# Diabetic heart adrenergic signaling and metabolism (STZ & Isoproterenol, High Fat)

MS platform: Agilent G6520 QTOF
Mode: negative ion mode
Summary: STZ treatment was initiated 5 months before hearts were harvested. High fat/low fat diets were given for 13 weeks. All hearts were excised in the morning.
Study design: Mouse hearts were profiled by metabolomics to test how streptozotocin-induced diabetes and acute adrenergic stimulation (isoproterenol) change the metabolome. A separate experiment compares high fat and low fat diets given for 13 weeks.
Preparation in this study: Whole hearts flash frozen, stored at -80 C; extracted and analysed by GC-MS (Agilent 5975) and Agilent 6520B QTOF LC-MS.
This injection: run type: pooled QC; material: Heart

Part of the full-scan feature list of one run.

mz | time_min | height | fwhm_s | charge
74.021 | 19.14 | 1.1e3 | 16 | -
158.007 | 19.14 | 1.1e3 | 12 | -
154.988 | 19.16 | 3.7e3 | 13 | -
572.062 | 19.16 | 1.6e3 | 12 | -
235.982 | 19.18 | 3.9e3 | 20 | -
136.978 | 19.18 | 1.8e3 | 13 | -
542.053 | 19.18 | 1.3e3 | 11 | -
72.989 | 19.18 | 1.1e3 | 15 | -
116.002 | 19.19 | 3.6e3 | 15 | -
313.959 | 19.19 | 2.1e3 | 25 | -
215.121 | 19.19 | 8.3e2 | 10 | -
487.270 | 19.21 | 1.4e3 | 20 | -
190.964 | 19.21 | 8.3e2 | 12 | -
603.943 | 19.23 | 1.3e3 | 71 | -
174.957 | 19.24 | 9.7e2 | 4 | -
259.011 | 19.26 | 1.2e3 | 4 | -
407.267 | 19.28 | 3.0e3 | 224 | 1
489.265 | 19.29 | 1.1e3 | 23 | -
156.939 | 19.31 | 8.6e2 | 8 | -
598.017 | 19.33 | 2.2e3 | 9 | -
461.259 | 19.33 | 1.9e3 | 197 | -
395.073 | 19.34 | 2.6e3 | 11 | 1
233.914 | 19.34 | 1.6e3 | 8 | -
208.925 | 19.36 | 2.3e3 | 7 | -
261.029 | 19.38 | 2.6e3 | 7 | -
194.988 | 19.38 | 2.0e3 | 7 | -
288.901 | 19.38 | 1.5e3 | 10 | -
116.953 | 19.38 | 1.1e3 | 11 | -
568.049 | 19.38 | 1.1e3 | 8 | -
174.948 | 19.38 | 1.1e3 | 7 | -
112.046 | 19.38 | 8.9e2 | 70 | -
354.044 | 19.38 | 8.8e2 | 9 | -
338.054 | 19.39 | 3.2e3 | 10 | -
286.958 | 19.39 | 3.2e3 | 12 | -
146.038 | 19.39 | 1.2e3 | 5 | -
354.049 | 19.39 | 1.1e3 | 6 | -
160.955 | 19.39 | 1.0e3 | 9 | -
481.089 | 19.39 | 9.6e2 | 10 | 1
457.056 | 19.39 | 9.3e2 | 7 | -
332.971 | 19.41 | 1.4e3 | 7 | -
462.930 | 19.43 | 3.6e3 | 9 | 1
243.019 | 19.43 | 3.4e3 | 8 | -
480.996 | 19.43 | 2.4e3 | 7 | -
536.079 | 19.43 | 1.2e3 | 8 | -
496.967 | 19.43 | 8.6e2 | 7 | -
444.918 | 19.44 | 2.0e3 | 10 | -
618.066 | 19.44 | 1.2e3 | 12 | -
305.034 | 19.44 | 1.1e3 | 10 | -
156.937 | 19.44 | 9.6e2 | 38 | -
422.994 | 19.46 | 2.4e3 | 11 | -
348.932 | 19.46 | 1.4e3 | 10 | -
410.949 | 19.46 | 1.2e3 | 11 | -
438.966 | 19.46 | 1.1e3 | 10 | -
168.977 | 19.46 | 9.5e2 | 7 | -
1035.976 | 19.46 | 9.3e2 | 9 | -
489.258 | 19.46 | 8.9e2 | 24 | -
371.004 | 19.46 | 8.6e2 | 10 | -
78.955 | 19.48 | 4.0e3 | 12 | -
587.090 | 19.48 | 1.4e3 | 12 | -
424.959 | 19.48 | 1.2e3 | 8 | -
152.986 | 19.48 | 9.8e2 | 11 | -
252.946 | 19.48 | 9.0e2 | 5 | -
252.996 | 19.48 | 8.9e2 | 4 | -
351.042 | 19.49 | 2.1e3 | 7 | -
274.973 | 19.49 | 9.2e2 | 9 | -
364.989 | 19.51 | 2.0e3 | 8 | -
529.087 | 19.51 | 1.5e3 | 9 | -
404.924 | 19.53 | 2.9e3 | 10 | 1
391.557 | 19.53 | 1.8e3 | 12 | 2
334.934 | 19.53 | 8.7e2 | 4 | -
431.022 | 19.54 | 3.4e3 | 9 | -
807.103 | 19.54 | 2.1e3 | 7 | 1
437.046 | 19.54 | 1.8e3 | 9 | -
272.877 | 19.54 | 8.9e2 | 9 | -
822.080 | 19.58 | 1.6e3 | 14 | 1
453.001 | 19.58 | 1.3e3 | 10 | -
264.027 | 19.58 | 1.0e3 | 9 | -
321.039 | 19.58 | 9.1e2 | 10 | -
111.003 | 19.59 | 1.9e3 | 6 | -
168.982 | 19.59 | 1.4e3 | 20 | -
495.046 | 19.59 | 1.2e3 | 10 | -
172.999 | 19.61 | 4.5e3 | 10 | -
316.969 | 19.61 | 2.7e3 | 8 | -
198.992 | 19.61 | 2.4e3 | 12 | -
318.966 | 19.61 | 1.3e3 | 10 | -
160.953 | 19.61 | 1.1e3 | 12 | -
541.016 | 19.61 | 1.1e3 | 8 | -
554.096 | 19.61 | 9.5e2 | 6 | -
302.931 | 19.61 | 8.4e2 | 9 | -
519.035 | 19.63 | 3.0e3 | 8 | 1
481.031 | 19.63 | 2.1e3 | 8 | -
129.015 | 19.63 | 1.6e3 | 10 | -
511.007 | 19.63 | 1.5e3 | 8 | -
414.964 | 19.63 | 1.5e3 | 12 | -
332.962 | 19.63 | 1.4e3 | 7 | -
461.263 | 19.63 | 1.3e3 | 4 | -
525.056 | 19.63 | 9.5e2 | 8 | -
489.263 | 19.63 | 9.4e2 | 44 | 1
336.987 | 19.64 | 1.5e3 | 12 | -
300.966 | 19.64 | 8.6e2 | 10 | -
463.260 | 19.66 | 8.3e2 | 22 | -
134.041 | 19.68 | 2.8e3 | 9 | -
231.006 | 19.68 | 1.4e3 | 13 | -
206.060 | 19.69 | 2.3e3 | 9 | -
116.950 | 19.69 | 8.7e2 | 16 | -
356.979 | 19.72 | 1.9e3 | 6 | -
266.080 | 19.72 | 1.1e3 | 12 | -
272.873 | 19.72 | 1.0e3 | 16 | -
378.956 | 19.72 | 1.0e3 | 6 | -
396.852 | 19.72 | 9.7e2 | 37 | -
266.930 | 19.74 | 4.6e3 | 8 | -
275.012 | 19.74 | 1.0e3 | 9 | -
552.082 | 19.74 | 8.5e2 | 6 | -
330.877 | 19.74 | 8.4e2 | 8 | -
118.936 | 19.76 | 4.1e3 | 9 | -
664.098 | 19.76 | 3.6e3 | 11 | 1
252.905 | 19.76 | 3.5e3 | 6 | -
324.934 | 19.76 | 2.7e3 | 14 | -
564.035 | 19.76 | 1.8e3 | 8 | -
134.908 | 19.76 | 1.8e3 | 10 | -
110.981 | 19.76 | 1.5e3 | 7 | -
455.048 | 19.76 | 9.2e2 | 6 | -
449.276 | 19.76 | 8.5e2 | 14 | -
435.051 | 19.77 | 2.3e3 | 27 | -
513.027 | 19.77 | 2.1e3 | 23 | -
731.072 | 19.81 | 1.7e3 | 8 | 1
400.993 | 19.81 | 1.7e3 | 9 | -
420.982 | 19.81 | 1.0e3 | 7 | -
747.043 | 19.81 | 9.7e2 | 8 | -
236.014 | 19.82 | 3.0e3 | 11 | -
478.969 | 19.82 | 2.6e3 | 7 | -
295.081 | 19.82 | 1.1e3 | 22 | -
386.020 | 19.84 | 1.9e3 | 9 | 1
382.976 | 19.84 | 1.1e3 | 8 | -
272.078 | 19.86 | 3.8e3 | 13 | 1
671.061 | 19.86 | 3.5e3 | 12 | 1
344.997 | 19.86 | 1.6e3 | 11 | -
661.107 | 19.86 | 1.4e3 | 12 | 1
338.037 | 19.86 | 1.2e3 | 9 | -
935.151 | 19.86 | 1.0e3 | 7 | -
655.088 | 19.87 | 4.0e3 | 11 | 1
504.061 | 19.87 | 1.7e3 | 9 | -
282.241 | 19.87 | 1.1e3 | 100 | -
687.032 | 19.87 | 9.0e2 | 9 | -
143.041 | 19.87 | 8.7e2 | 11 | -
259.912 | 19.89 | 8.6e2 | 35 | -
198.946 | 19.91 | 4.0e3 | 20 | -
230.012 | 19.91 | 2.7e3 | 17 | -
287.939 | 19.91 | 2.0e3 | 8 | -
247.038 | 19.91 | 1.7e3 | 22 | -
348.906 | 19.91 | 1.1e3 | 9 | -
677.068 | 19.91 | 9.7e2 | 12 | 1
463.251 | 19.91 | 8.9e2 | 19 | -
693.039 | 19.91 | 8.5e2 | 14 | 1
366.914 | 19.92 | 2.7e3 | 10 | 1
270.931 | 19.92 | 1.5e3 | 10 | -
197.948 | 19.92 | 1.1e3 | 19 | -
365.918 | 19.92 | 9.1e2 | 11 | -
192.954 | 19.92 | 8.5e2 | 8 | -
508.092 | 19.92 | 8.4e2 | 9 | -
354.034 | 19.94 | 9.8e2 | 18 | -
258.911 | 19.96 | 3.8e3 | 125 | -
336.887 | 19.96 | 1.9e3 | 48 | 1
257.915 | 19.96 | 1.1e3 | 29 | -
292.881 | 19.99 | 2.7e3 | 12 | -
455.082 | 19.99 | 2.5e3 | 10 | 1
487.267 | 19.99 | 1.3e3 | 37 | -
116.954 | 19.99 | 1.0e3 | 40 | -
274.871 | 19.99 | 9.7e2 | 15 | -
233.915 | 20.01 | 3.5e3 | 13 | -
234.912 | 20.01 | 3.1e3 | 16 | -
196.895 | 20.01 | 1.7e3 | 13 | -
214.905 | 20.01 | 1.7e3 | 14 | -
310.890 | 20.01 | 1.6e3 | 12 | -
580.028 | 20.01 | 1.1e3 | 11 | -
643.099 | 20.01 | 1.0e3 | 12 | 1
312.895 | 20.01 | 9.2e2 | 22 | -
210.924 | 20.02 | 2.2e3 | 18 | -
364.876 | 20.02 | 1.6e3 | 13 | -
230.011 | 20.04 | 1.3e3 | 6 | -
156.939 | 20.06 | 8.8e2 | 8 | -
138.935 | 20.07 | 1.4e3 | 31 | -
449.275 | 20.07 | 8.6e2 | 21 | -
324.936 | 20.09 | 8.5e2 | 13 | -
230.987 | 20.12 | 4.4e3 | 8 | -
304.049 | 20.12 | 2.7e3 | 10 | 1
513.028 | 20.12 | 1.6e3 | 10 | -
405.005 | 20.12 | 1.4e3 | 12 | -
386.011 | 20.12 | 9.6e2 | 4 | -
245.003 | 20.14 | 4.0e3 | 8 | -
450.017 | 20.14 | 3.6e3 | 13 | -
423.014 | 20.14 | 1.6e3 | 11 | -
307.066 | 20.14 | 1.1e3 | 12 | -
192.982 | 20.16 | 1.4e3 | 13 | -
657.945 | 20.16 | 9.7e2 | 10 | -
419.974 | 20.17 | 3.7e3 | 11 | -
360.062 | 20.17 | 3.4e3 | 13 | -
384.993 | 20.17 | 1.4e3 | 9 | -
383.045 | 20.17 | 1.3e3 | 10 | -
390.007 | 20.17 | 1.3e3 | 13 | -
